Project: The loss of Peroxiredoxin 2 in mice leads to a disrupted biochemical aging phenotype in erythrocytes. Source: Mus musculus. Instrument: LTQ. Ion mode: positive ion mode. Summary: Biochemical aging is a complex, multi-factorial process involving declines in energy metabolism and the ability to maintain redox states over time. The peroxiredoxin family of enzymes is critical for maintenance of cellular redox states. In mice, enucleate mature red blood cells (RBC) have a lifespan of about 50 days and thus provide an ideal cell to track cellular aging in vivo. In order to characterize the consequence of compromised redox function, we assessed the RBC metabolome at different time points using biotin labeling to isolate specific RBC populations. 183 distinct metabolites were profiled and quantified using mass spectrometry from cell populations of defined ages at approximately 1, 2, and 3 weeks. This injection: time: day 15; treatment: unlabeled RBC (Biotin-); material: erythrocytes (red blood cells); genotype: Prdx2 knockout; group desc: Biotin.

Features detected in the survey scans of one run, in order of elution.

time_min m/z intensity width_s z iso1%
0.64 882.4 6.5e4 3 1 31
0.64 612.5 6.3e4 2 1 52
0.64 762.4 6.1e4 3 - -
0.64 376.6 5.9e4 4 - -
0.64 694.3 5.2e4 2 - -
0.64 832.4 5.2e4 3 - -
0.64 764.5 5.0e4 2 1 45
0.64 866.3 4.7e4 3 1 46
0.64 846.3 4.3e4 3 1 47
0.64 713.6 4.0e4 3 - -
0.64 696.3 4.0e4 3 - -
0.64 620.4 4.0e4 2 1 41
0.64 766.5 4.0e4 4 1 39
0.64 848.6 4.0e4 2 - -
0.64 460.6 3.7e4 3 - -
0.64 544.5 3.6e4 4 - -
0.64 328.8 3.6e4 5 - -
0.64 898.4 3.5e4 4 1 86
0.64 378.8 3.4e4 4 - -
0.64 561.9 3.2e4 2 - -
0.64 480.8 3.1e4 5 - -
0.64 637.5 3.0e4 2 1 59
0.64 628.3 2.9e4 2 - -
0.64 788.5 2.8e4 2 1 51
0.64 750.4 2.6e4 3 - -
0.64 806.5 2.5e4 3 - -
0.64 780.5 2.4e4 3 - -
0.64 966.3 2.4e4 2 - -
0.64 825.5 2.1e4 2 - -
0.64 688.4 2.0e4 3 - -
0.64 362.7 2.0e4 3 - -
0.64 229.1 2.0e4 3 - -
0.64 873.7 1.9e4 2 - -
0.64 874.6 1.8e4 2 - -
0.64 639.6 1.6e4 1 - -
0.64 856.4 1.5e4 2 - -
0.64 804.5 1.5e4 2 - -
0.64 689.3 1.5e4 3 - -
0.64 768.6 1.5e4 4 - -
0.64 616.6 1.4e4 5 - -
0.64 772.6 1.3e4 3 - -
0.64 734.6 1.2e4 1 - -
0.64 958.6 1.1e4 3 - -
0.64 552.3 1.1e4 3 - -
0.64 860.7 1.1e4 3 - -
0.64 528.6 7.2e4 3 1 22
0.64 542.6 6.7e4 3 - -
0.64 295.0 6.5e4 3 - -
0.64 211.1 6.4e4 3 - -
0.64 433.2 6.0e4 5 - -
0.64 614.6 5.7e4 5 - -
0.64 729.8 4.3e4 1 - -
0.64 716.5 4.3e4 3 1 34
0.64 155.0 4.1e4 6 - -
0.64 564.7 3.9e4 4 - -
0.64 655.6 3.6e4 2 1 36
0.64 671.4 3.5e4 2 - -
0.64 645.9 3.5e4 3 - -
0.64 563.7 3.4e4 3 - -
0.64 626.4 3.1e4 2 1 35
0.64 722.5 3.1e4 3 - -
0.64 720.4 3.0e4 1 1 74
0.64 689.8 3.0e4 3 1 44
0.64 891.5 2.9e4 2 - -
0.64 778.4 2.8e4 3 - -
0.64 741.2 2.7e4 1 - -
0.64 553.6 2.6e4 2 - -
0.64 841.8 2.5e4 2 - -
0.64 700.5 2.4e4 5 - -
0.64 807.3 2.4e4 2 - -
0.64 774.4 2.2e4 3 - -
0.64 538.3 2.0e4 3 - -
0.64 645.1 2.0e4 2 - -
0.64 574.0 2.0e4 3 - -
0.64 687.5 2.0e4 2 - -
0.64 603.1 1.8e4 3 - -
0.64 706.4 1.8e4 2 - -
0.64 757.4 1.8e4 2 - -
0.64 570.6 1.7e4 1 - -
0.64 824.5 1.7e4 3 - -
0.64 691.8 1.7e4 3 - -
0.64 790.8 1.6e4 2 - -
0.64 968.3 1.6e4 2 - -
0.64 668.7 1.6e4 2 - -
0.64 618.5 1.6e4 2 - -
0.64 653.5 1.6e4 3 - -
0.64 770.4 1.5e4 2 - -
0.64 361.9 1.5e4 2 - -
0.64 572.5 1.5e4 2 - -
0.64 699.5 1.5e4 2 - -
0.64 346.7 1.4e4 3 - -
0.64 657.2 1.4e4 3 - -
0.64 907.5 1.3e4 1 - -
0.64 560.3 1.3e4 3 - -
0.64 480.0 1.3e4 4 - -
0.64 906.7 1.2e4 4 - -
0.64 606.6 1.2e4 4 - -
0.64 501.8 1.1e4 1 - -
0.64 754.6 1.1e4 3 - -
0.64 609.7 1.1e4 3 - -
